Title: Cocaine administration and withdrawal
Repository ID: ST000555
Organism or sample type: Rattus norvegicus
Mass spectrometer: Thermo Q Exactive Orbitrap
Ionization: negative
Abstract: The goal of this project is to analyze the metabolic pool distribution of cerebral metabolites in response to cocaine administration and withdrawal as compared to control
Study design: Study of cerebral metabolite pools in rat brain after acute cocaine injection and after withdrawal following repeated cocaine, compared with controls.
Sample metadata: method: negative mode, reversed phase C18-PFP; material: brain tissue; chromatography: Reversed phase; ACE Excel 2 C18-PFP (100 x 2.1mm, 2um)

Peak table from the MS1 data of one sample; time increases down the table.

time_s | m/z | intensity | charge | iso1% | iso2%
314 | 667.2 | 1.2e4 | - | - | -
314 | 836.2 | 1.2e4 | - | - | -
314 | 173.0 | 1.1e4 | - | - | -
314 | 933.3 | 1.1e4 | - | - | -
314 | 420.4 | 1.1e4 | - | - | -
314 | 575.6 | 1.0e4 | - | - | -
314 | 95.0 | 9.6e3 | - | - | -
314 | 973.6 | 9.6e3 | - | - | -
314 | 729.5 | 9.2e3 | - | - | -
314 | 805.4 | 8.3e3 | 1 | 79 | -
314 | 873.9 | 6.2e3 | - | - | -
314 | 533.4 | 5.9e3 | - | - | -
315 | 317.3 | 3.8e4 | - | - | -
315 | 448.3 | 3.3e4 | - | - | -
315 | 718.6 | 2.7e4 | - | - | -
315 | 325.8 | 2.3e4 | - | - | -
315 | 597.2 | 2.1e4 | - | - | -
315 | 939.1 | 2.0e4 | - | - | -
315 | 258.5 | 1.9e4 | - | - | -
315 | 726.5 | 1.7e4 | - | - | -
315 | 436.3 | 1.6e4 | - | - | -
315 | 637.4 | 1.5e4 | - | - | -
315 | 431.1 | 1.3e4 | - | - | -
315 | 679.4 | 1.2e4 | - | - | -
315 | 179.1 | 1.1e4 | - | - | -
315 | 113.0 | 1.0e4 | - | - | -
315 | 737.6 | 9.8e3 | - | - | -
315 | 219.2 | 9.6e3 | - | - | -
315 | 694.3 | 8.5e3 | - | - | -
315 | 997.6 | 8.0e3 | - | - | -
315 | 777.3 | 7.6e3 | - | - | -
315 | 765.5 | 6.5e3 | - | - | -
315 | 951.3 | 4.1e4 | - | - | -
315 | 463.6 | 4.0e4 | - | - | -
315 | 472.3 | 2.4e4 | - | - | -
315 | 365.2 | 2.4e4 | - | - | -
315 | 653.3 | 2.3e4 | - | - | -
315 | 362.3 | 2.3e4 | - | - | -
315 | 341.2 | 2.2e4 | - | - | -
315 | 865.6 | 2.2e4 | - | - | -
